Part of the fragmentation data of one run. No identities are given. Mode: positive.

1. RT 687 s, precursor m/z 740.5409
740.5418 100
351.2360 8
737.5359 5
158.9785 5
621.4623 4
431.3041 4
447.3126 4
273.2061 4
389.2759 3
736.5128 3
723.5267 3
433.2970 3
547.8881 3
518.3718 3
460.3391 3
576.4196 3
549.3830 3
721.6812 3
459.3100 3
373.2768 3
331.2194 3
438.3239 3
345.8697 3
583.4073 3
632.9605 2
87.0524 2
700.2874 2
402.2754 2

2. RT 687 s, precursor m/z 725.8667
725.8662 100
467.3342 8
351.2460 8
438.3095 8
621.4489 7
467.8365 6
612.4380 6
429.3032 5
175.1374 5
157.1107 5
583.9240 5
706.1825 5
706.8476 5
409.2904 5
525.8745 5
525.3798 5
117.0955 5
389.2731 5
563.4036 4
706.5162 4
505.3524 4
438.8145 4
562.4040 4
680.4987 4
233.1932 4
313.2152 4
331.2263 4
533.9600 4

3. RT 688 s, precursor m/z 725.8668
725.8653 100
447.3077 4
496.8555 3
380.2701 3
467.3304 3
371.2611 3
706.1942 3
409.2825 3
467.8347 3
380.7685 3
679.4960 2
438.3099 2
621.4414 2
554.3972 2
505.3561 2
582.4092 2
331.2242 2
438.8150 2
186.1311 2
496.3527 2
175.1407 2
612.9422 2
157.1149 2
429.3015 2

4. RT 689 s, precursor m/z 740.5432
740.5417 100
402.2774 6
438.3099 5
431.3023 5
736.4743 4
409.2892 4
389.2655 4
548.4442 4
373.2514 4
723.5201 4
664.4725 4
563.4050 4
496.3530 4
351.2534 3
665.4754 3
489.8443 3
255.1701 3
467.8343 3
219.1754 3
286.1848 3
489.3537 3
622.4307 3
467.3171 3
373.7660 3
549.3940 2
607.4212 2
519.3931 2
359.2509 2

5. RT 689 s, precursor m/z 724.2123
380.2634 100
467.3380 97
389.2688 87
409.2882 79
496.3466 69
380.7682 54
175.1428 53
438.8181 52
505.3599 51
621.4455 51
447.3117 51
273.2025 50
157.1124 46
438.3113 46
233.1822 43
721.1786 42
197.1283 39
720.8782 37
685.4554 36
720.5601 35
611.4559 35
409.7820 34
458.3189 34
562.3824 34
342.7347 33
721.5452 32
313.2185 32
335.2269 31

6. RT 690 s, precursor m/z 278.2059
191.0961 100
205.1119 67
233.1448 60
218.1198 59
117.0759 57
203.0969 50
204.1027 49
179.0972 42
91.0579 34
278.2033 33
155.0939 33
178.0879 30
105.0747 29
192.1036 24
193.1096 23
206.1174 22
234.1481 20
103.0591 19
141.0746 17
115.0586 17
84.0846 13
149.0300 12
165.0813 12
207.1334 11
219.1247 10
217.1131 10
190.0913 9
191.8916 9

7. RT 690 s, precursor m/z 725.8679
725.8679 100
438.3133 4
380.2635 4
273.2002 4
447.3163 4
467.3286 3
679.4984 3
496.8625 3
496.3574 3
641.4670 3
439.3144 3
206.1536 2
409.2882 2
583.4268 2
495.8535 2
389.2685 2
505.3611 2
157.1154 2
526.3831 2
554.3885 2
445.2918 2
555.3865 2
175.1393 2
429.3006 2
525.3844 2

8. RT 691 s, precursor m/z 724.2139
496.3549 100
525.3858 79
389.2736 71
438.8120 68
380.2697 55
351.2386 53
467.3373 51
467.8347 48
505.3573 48
117.0959 47
175.1418 42
689.2462 37
293.1967 36
409.2900 35
554.9171 35
561.3794 35
99.0834 34
331.2280 33
313.2144 33
707.1927 33
622.4510 32
273.1849 32
524.3807 31
679.4990 31
563.4082 30
468.3350 29
448.3121 29
612.9507 29

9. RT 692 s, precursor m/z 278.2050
191.0959 100
218.1204 67
105.0743 56
203.0957 54
117.0755 47
205.1136 45
178.0874 41
91.0583 36
233.1464 35
204.1050 32
179.0950 31
192.1007 29
234.1505 28
129.0767 26
155.0943 25
278.2034 20
156.0953 18
217.1146 17
202.0917 16
141.0758 16
219.1222 16
149.0316 16
118.0777 15
116.0614 14
128.0693 13
115.0617 12
142.0797 12
154.0837 12

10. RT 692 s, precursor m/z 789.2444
789.2446 100
740.2152 13
740.8746 10
740.5370 8
533.3729 8
417.2807 8
741.5367 7
663.4700 6
115.0833 6
186.1626 6
504.8533 6
682.0482 5
725.5057 5
380.7715 5
784.6011 5
401.1988 5
117.0968 5
99.0887 5
487.3458 5
399.3533 5
475.3472 5
553.3798 5
328.7115 5
395.7739 5
405.2707 5
584.4140 5
767.5876 5
726.2128 4

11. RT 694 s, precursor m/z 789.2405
789.2388 100
740.5036 15
424.2856 14
475.3187 14
741.1833 11
431.8030 9
695.0912 9
740.8768 9
634.4743 9
774.3842 9
243.1434 8
380.7615 8
532.3696 8
707.1033 7
115.0827 7
274.9295 7
80.9504 7
519.1867 7
344.2324 7
458.3357 7
582.9412 7
402.2693 7
663.4562 7
725.8497 7
343.7236 6
175.1492 6
289.1748 6
726.8787 6

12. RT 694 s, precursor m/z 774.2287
774.2276 100
725.8599 62
726.1991 52
725.5276 47
726.5441 35
438.3089 31
540.8846 22
337.7202 21
322.2183 20
489.8480 19
306.2206 19
771.8359 19
409.7713 18
553.7208 17
737.3031 17
511.8497 17
707.2144 16
231.0438 16
235.1626 16
366.2583 16
373.7648 16
453.3091 16
408.2717 16
496.3372 16
186.1263 15
361.1174 15
563.4023 15
726.0214 15

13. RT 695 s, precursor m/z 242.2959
142.1658 100
242.2968 47
184.2124 35
186.2331 30
100.1179 25
143.1714 17
55.9092 10
128.1538 9
101.1152 8
126.9571 8
115.9675 8
160.0880 8
187.2295 8
218.8709 7
158.0795 7
211.1030 7
226.0972 5
132.1752 5

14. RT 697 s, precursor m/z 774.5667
774.5652 100
725.8634 33
726.1984 24
725.5472 20
496.3597 17
727.2056 14
482.8484 13
679.4978 11
453.3132 11
327.2432 10
409.2996 9
257.8438 9
246.0024 9
157.1095 8
461.3178 8
482.3221 8
511.3745 8
726.5522 8
771.2692 8
525.3831 8
726.6268 8
395.2647 8
511.8618 8
569.3934 8
201.1408 7
401.2636 7
428.1702 7
466.3325 7

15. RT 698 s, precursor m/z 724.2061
467.3258 100
447.3109 64
679.4871 61
409.2856 56
496.3468 53
554.3934 53
621.4470 51
331.2191 48
467.8279 47
505.3525 47
389.2659 44
563.4064 38
438.3030 37
583.4175 37
525.3752 35
380.2613 34
438.8120 32
525.8723 32
583.9221 32
496.8547 30
371.2557 26
380.7599 26
554.9096 24
409.7851 23
186.1323 22
296.2138 22
313.2105 21
698.9906 21

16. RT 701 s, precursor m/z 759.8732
759.8753 100
605.4144 13
510.0272 13
746.7177 13
299.2042 12
438.3010 12
148.9878 12
247.8392 11
447.3064 11
351.2288 10
719.5200 10
466.8188 10
547.3903 10
699.0099 10
468.3276 10
583.9066 10
99.0824 10
117.0913 10
669.9581 10
669.4590 9
409.7798 9
219.1573 9
518.8749 9
663.4769 9
468.3578 9
452.8156 9
489.3289 9
690.9913 9

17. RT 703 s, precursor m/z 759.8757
759.8723 100
723.5128 8
563.3937 8
467.3143 7
322.2230 6
197.1167 6
546.4416 6
460.3186 6
496.8544 6
549.3752 6
505.3529 6
621.4268 6
557.3748 5
396.2550 5
744.8499 5
373.2661 5
437.8057 5
313.2020 5
409.2746 5
431.2890 5
605.9279 5
741.5114 5
438.2985 5
468.3447 5
715.0261 5
740.1890 5
758.1964 5
266.1809 4

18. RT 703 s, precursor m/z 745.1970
745.1940 100
725.8578 19
725.5108 18
331.2206 16
438.3008 12
726.1889 11
371.2545 11
504.6626 10
458.3315 10
679.4694 10
618.6091 9
380.2488 9
417.2302 9
441.2232 9
447.3103 9
741.5005 8
158.9719 8
726.5333 8
612.4189 8
554.9134 8
373.2221 8
117.0918 7
215.1618 7
255.1595 7
553.3738 7
584.4049 7
738.5332 7
162.9828 7

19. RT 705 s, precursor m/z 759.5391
759.5405 100
380.2549 14
430.2892 12
158.9665 10
525.3795 9
713.4864 9
371.2492 8
409.2684 8
332.0285 8
490.8522 8
389.7255 8
634.4536 8
749.6169 8
416.1352 7
583.4260 7
342.2451 7
175.1325 7
451.3029 7
594.1685 7
725.5325 7
343.2130 7
460.0618 7
576.3909 7
604.4421 7
208.1344 7
221.0131 7
335.2384 7
342.7307 7

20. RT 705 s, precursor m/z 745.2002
745.1975 100
725.5076 8
447.3032 6
726.1992 6
467.3159 6
505.3388 6
525.3702 5
331.2197 5
349.2314 4
186.1313 4
649.7219 4
473.1461 4
679.4924 4
380.7583 4
611.8646 4
680.4777 4
380.2659 3
706.5259 3
739.5110 3
350.2314 3
466.8194 3
741.0958 3
389.2615 3
409.2718 3
438.3023 3
545.8710 3
177.1192 3
496.3458 3

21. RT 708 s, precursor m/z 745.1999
745.2000 100
525.8646 5
409.2798 5
438.8084 5
621.4343 4
496.3526 4
438.3037 4
526.3694 4
506.3577 3
738.5203 3
389.2669 3
380.2633 3
671.4785 3
467.8235 3
90.9835 3
233.1797 3
737.5105 3
704.2827 3
410.7837 3
497.3532 3
209.1167 3
305.1002 3
743.4719 2
232.1232 2
466.8199 2
467.3221 2
429.7868 2
115.0796 2

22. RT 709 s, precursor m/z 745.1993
745.1983 100
380.2554 5
496.3411 5
409.2749 5
438.2949 4
621.4259 4
737.5201 4
409.7810 4
467.8241 3
351.2386 3
679.4973 3
495.3763 3
505.3465 3
563.3958 3
725.8511 3
524.3584 3
447.3017 3
467.3165 2
525.3721 2
496.8436 2
389.2629 2
554.3874 2
115.0810 2
228.8220 2
397.1023 2
313.2078 2
698.4472 2

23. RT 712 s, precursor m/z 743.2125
438.2968 100
447.3051 65
496.3413 65
679.4799 54
409.7791 50
525.3669 49
157.1038 48
389.2634 47
409.2834 44
186.1283 43
525.8663 43
408.2604 40
117.0930 40
467.8215 39
621.4321 39
467.3207 38
313.2049 38
738.5192 38
380.2572 36
115.0779 35
612.9415 35
505.3519 34
526.3671 34
740.5224 34
737.5183 33
563.4000 32
175.1378 30
206.1457 29

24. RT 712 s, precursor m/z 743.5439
429.2950 100
467.3238 94
186.1265 52
248.1743 50
447.3021 49
679.4763 49
525.8624 48
496.8570 47
641.4622 47
371.2422 46
409.2746 44
621.4357 43
380.2576 42
157.1069 42
438.8028 41
389.2643 41
737.5218 40
233.1802 39
175.1417 39
740.5105 38
467.8264 37
380.7637 35
496.3460 35
661.9706 34
313.2064 34
740.2813 34
438.3036 33
603.4432 33

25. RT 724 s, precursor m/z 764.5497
764.5494 100
745.1912 34
745.5162 31
720.0947 21
745.5596 20
380.7617 18
496.3451 18
438.3009 18
380.2523 18
612.4725 18
438.7985 17
182.9656 17
379.2465 17
744.8638 16
399.1486 16
310.9745 16
467.8258 16
235.0207 15
612.4283 15
505.3517 15
469.3340 14
554.3788 14
565.4001 14
99.0831 14
379.0297 14
528.8466 14
565.2488 14
289.0034 14

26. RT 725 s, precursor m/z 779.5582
779.5595 100
197.1210 42
402.2583 39
342.2367 29
102.0889 29
668.2855 29
496.3052 28
87.0426 27
117.0941 27
495.3358 26
594.8259 26
460.3181 26
173.1199 25
402.7630 25
438.8026 25
275.0196 24
437.0733 23
306.2041 23
416.3732 23
669.4783 22
582.9103 22
289.0676 21
459.3059 21
563.3835 21
606.4116 21
219.1721 21
233.1805 21
381.2701 20

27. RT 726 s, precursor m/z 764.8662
764.8723 100
745.5127 23
90.9768 17
745.1863 17
744.8574 17
438.2885 16
554.3763 15
467.8175 13
203.0715 12
503.3120 11
468.3061 10
758.6618 10
316.0674 10
273.1894 10
583.3876 10
490.3028 9
696.2429 9
762.8702 9
333.9240 9
506.3554 9
497.3388 9
574.9102 9
682.4531 9
562.3763 9
468.8069 8
583.9052 8
115.0746 8
233.1758 8

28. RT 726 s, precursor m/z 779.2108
779.2133 100
467.3274 18
175.0324 15
438.2846 13
264.1893 12
437.2879 12
460.8564 12
378.2395 12
576.3649 12
204.0699 11
554.3716 11
622.7109 11
612.3909 11
389.2642 10
526.8667 10
331.2267 10
117.0923 10
402.7618 10
547.8986 10
564.3864 10
373.2513 10
431.7929 10
643.1509 10
675.3154 9
726.1850 9
584.3989 9
247.8324 9
372.2283 9

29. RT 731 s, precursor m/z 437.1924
437.1919 100
327.2274 14
422.4197 12
325.2030 10
153.0977 10
201.0960 10
269.0742 9
222.9821 9
145.1095 9
184.9126 9
360.1566 9
371.2571 9
256.1725 9
156.9989 9
333.1423 9
295.0868 9
287.1701 8
180.0120 8
321.1335 8
255.0562 8
142.0889 8
190.9050 8
407.2729 8
181.0832 8
182.9015 8
199.1079 8
267.0594 8
289.1308 8

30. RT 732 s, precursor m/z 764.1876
764.1835 100
409.2715 9
409.7665 8
331.2041 8
389.2403 7
679.4557 7
467.2988 6
496.3267 5
525.3414 5
380.2433 5
447.2921 5
744.8696 5
247.8248 5
342.2337 5
574.9003 5
621.4182 5
293.1902 4
641.4470 4
495.8475 4
195.1828 4
405.4523 4
727.4909 4
728.0057 4
244.1676 4
186.1224 4
228.8136 4
608.0882 4
669.9418 4

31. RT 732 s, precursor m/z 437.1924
437.1893 100
327.2326 19
163.0047 17
255.0578 13
97.0633 13
98.9171 12
178.9621 12
109.1021 12
205.0786 12
330.1220 12
380.8666 11
273.1715 11
435.3165 11
389.2221 10
157.0906 10
123.0829 10
160.1048 10
203.0636 10
301.1686 10
232.1111 10
303.1537 10
373.1967 10
434.8643 10
270.1407 9
393.2131 9
171.9370 9
191.0198 9
325.2125 9

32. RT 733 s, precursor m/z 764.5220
764.5214 100
380.2490 9
409.2662 8
467.3171 7
438.2786 6
496.8267 6
563.3682 5
496.3234 5
409.7570 5
670.4573 4
737.4935 4
525.3429 4
233.1707 4
621.4242 3
679.4501 3
583.3990 3
372.2454 3
679.4814 3
612.4088 3
381.2428 3
561.3560 3
670.9618 3
680.4546 3
448.2969 3
582.3708 3
145.1045 3
732.4977 3
408.2397 3

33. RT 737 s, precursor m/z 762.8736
467.3061 100
438.2830 82
554.3849 79
447.2809 67
737.4900 61
583.3885 61
273.1859 49
118.0976 48
273.7021 48
351.2329 48
273.2289 46
380.2460 46
750.0472 46
626.8970 46
167.1080 44
467.8169 44
710.4742 44
612.4290 43
582.9099 43
758.7836 43
322.6998 42
342.7266 41
352.2482 41
488.8011 41
758.9753 41
526.3677 40
752.7817 40
371.2439 40

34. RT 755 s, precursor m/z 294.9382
115.9639 100
117.9581 63
119.9529 25
133.9752 23
211.9431 20
119.9688 18
117.9286 16
125.9579 15
90.9860 13
181.0612 13
95.0913 13
292.1904 13
163.1325 12
174.0972 12
212.9475 11
293.1631 11
116.9689 11
213.1158 11
70.0418 11
213.0955 11
231.9534 11
161.0142 10
254.2916 10
124.0974 10
203.0850 10
158.9686 10
176.9652 10
179.2149 10

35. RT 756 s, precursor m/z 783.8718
783.8690 100
612.4097 14
438.2809 14
389.2506 13
388.7633 11
313.2056 11
525.8475 9
693.9561 9
140.0742 9
350.7184 9
670.4595 9
468.1146 9
512.3120 9
186.1196 9
496.3174 9
605.2090 9
467.3058 9
671.0277 9
380.7501 8
408.2672 8
279.0513 8
315.1859 8
447.2871 8
468.3121 8
699.9547 8
217.1805 8
429.2858 8
583.9297 8

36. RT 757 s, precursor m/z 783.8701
783.8778 100
99.0778 13
737.4883 10
380.2459 10
525.8561 10
351.2416 8
748.1106 8
409.7488 7
409.2581 7
331.2227 7
496.3220 7
439.2933 6
496.7889 6
525.3487 6
526.3311 6
641.9454 6
614.3380 6
641.4283 6
437.7899 6
166.1097 6
583.3990 6
665.3119 6
437.2909 6
575.3942 6
693.2581 6
554.8658 6
612.4002 6
438.2874 6

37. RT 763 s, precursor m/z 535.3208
535.3226 100
162.9938 14
299.1240 14
301.2154 13
158.9607 13
174.9950 12
185.8875 11
401.1349 11
221.1131 10
301.1388 10
160.9974 10
172.8777 10
251.1233 10
254.9274 10
231.0305 10
329.2413 10
460.8210 10
170.0325 10
268.9998 10
102.0603 9
353.2864 9
369.2039 9
415.0821 9
181.1210 9
299.1825 9
304.9628 9
399.1069 9
199.0551 9

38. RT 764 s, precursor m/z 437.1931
437.1952 100
435.3240 20
325.2077 13
435.1853 12
301.2301 11
189.0911 11
301.2063 11
200.0630 10
281.1119 10
225.2292 9
272.1091 9
244.1034 9
210.9975 9
171.9664 8
303.1230 8
125.0987 8
270.1647 8
303.1534 8
196.0260 8
347.2735 8
184.9916 8
301.0556 8
257.1505 8
328.1146 8
186.8996 8
304.0085 8
283.9756 8
284.1666 8

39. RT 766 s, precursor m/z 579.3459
579.3475 100
441.1762 14
371.0879 12
399.1330 12
547.3082 12
183.0651 12
413.1910 12
447.1424 12
283.0810 11
308.0695 11
190.0595 11
576.5513 11
361.1677 11
90.9787 11
249.0473 11
190.9018 10
205.0418 10
255.0523 10
445.2569 10
227.0731 10
466.8988 10
285.0679 10
577.3619 10
294.1001 10
437.2143 9
477.3172 9
137.0976 9
255.0945 9

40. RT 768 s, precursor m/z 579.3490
579.3504 100
327.2237 15
170.0293 14
177.0845 13
147.9078 13
155.0296 13
577.3730 13
385.2288 12
305.0798 11
146.9182 11
576.4229 11
299.9831 10
346.0254 10
328.2280 10
576.0697 10
158.9702 9
247.0749 9
310.1732 9
275.1173 9
199.0618 9
344.9760 9
278.1858 9
446.1596 9
167.0279 8
321.1830 8
340.2073 8
464.2354 8
577.1295 8

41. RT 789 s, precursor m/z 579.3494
579.3552 100
327.2270 26
443.1675 16
90.9807 12
384.1419 12
562.2983 11
529.4320 11
274.1067 10
221.0038 10
395.1488 10
291.0102 10
346.2149 10
367.0713 10
445.2332 10
446.0515 9
479.3187 9
207.9907 9
328.2299 9
189.0556 9
331.1392 9
246.0704 9
374.2513 9
370.0979 8
397.0360 8
439.1883 8
183.0630 8
491.2961 8
255.0668 8

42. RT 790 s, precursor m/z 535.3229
535.3271 100
184.9779 19
245.0208 10
250.9877 10
301.2200 10
349.0581 10
443.2516 10
242.0859 9
245.0550 9
420.0827 9
334.9924 9
233.0715 9
399.0631 9
184.8941 9
191.0400 9
327.2244 9
343.1739 9
413.8071 9
449.2210 9
135.0066 9
219.0665 9
239.0518 9
325.2046 9
128.9976 8
203.0322 8
261.1415 8
319.1103 8
398.1700 8

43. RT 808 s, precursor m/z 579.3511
579.3515 100
117.0565 16
343.2294 14
392.2030 12
119.0871 12
515.0632 12
214.0234 12
415.2605 11
170.0611 11
429.1648 11
401.1829 10
415.1552 10
576.3536 10
251.1266 10
281.0591 10
236.9757 9
374.2366 9
411.2072 9
287.1440 9
170.9645 9
328.2304 9
271.1464 9
399.2501 9
442.2146 8
256.1797 8
323.1396 8
327.2441 8
576.3857 8

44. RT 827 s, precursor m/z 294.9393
115.9630 100
117.9595 45
158.9652 27
211.9443 23
76.9339 18
172.9742 17
119.9551 17
128.0644 17
249.9649 15
247.1661 15
170.1101 14
118.9671 14
133.9769 13
137.9700 13
229.9576 12
103.0547 11
116.9725 11
149.9533 11
212.0876 11
249.1202 11
135.9227 10
147.9549 10
105.0684 10
135.9742 10
161.9672 10
220.1416 9
247.9686 9
222.1193 9

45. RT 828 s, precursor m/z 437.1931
437.1932 100
327.2274 15
435.3289 15
320.7455 14
341.1913 13
373.2380 13
389.2173 13
146.9788 12
273.1481 12
347.2067 12
369.1270 12
187.0273 11
171.0109 11
183.2271 11
184.8857 11
373.1981 11
435.5337 11
215.0683 10
265.0881 10
250.1095 10
257.1058 10
374.6782 10
389.1216 10
255.0621 10
303.1321 10
325.2073 10
313.8193 10
420.3144 10

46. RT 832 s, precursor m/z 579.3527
579.3492 100
242.9964 11
275.0988 10
291.0278 10
281.0426 9
287.8318 9
373.2465 9
424.0571 9
251.0151 9
419.2728 9
119.0806 9
180.9768 9
150.9999 8
345.1982 8
443.1517 8
327.2263 8
265.0337 8
279.0166 8
369.1203 8
399.1907 8
121.0302 8
375.1526 8
272.1622 8
374.2367 8
347.1632 8
442.3444 8
425.0770 7
375.0525 7

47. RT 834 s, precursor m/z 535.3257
535.3236 100
301.2197 11
235.0215 10
245.0618 9
269.0721 9
446.1915 9
194.8705 9
182.1261 8
232.9810 8
298.0975 8
357.1238 8
207.0263 8
401.1995 8
163.0068 7
329.2401 7
153.0197 7
369.2047 7
185.8933 7
327.2484 7
131.0927 7
218.8817 7
397.7863 7
224.1959 7
409.1907 7
205.1940 7
477.8285 7
494.2456 7
281.1028 6

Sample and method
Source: Mus musculus
Instrument: maXis
Treatment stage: Treatment
Material: feces
Treatment: HMO in drinking water
Method: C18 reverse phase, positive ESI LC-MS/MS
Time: day of treatment: d5
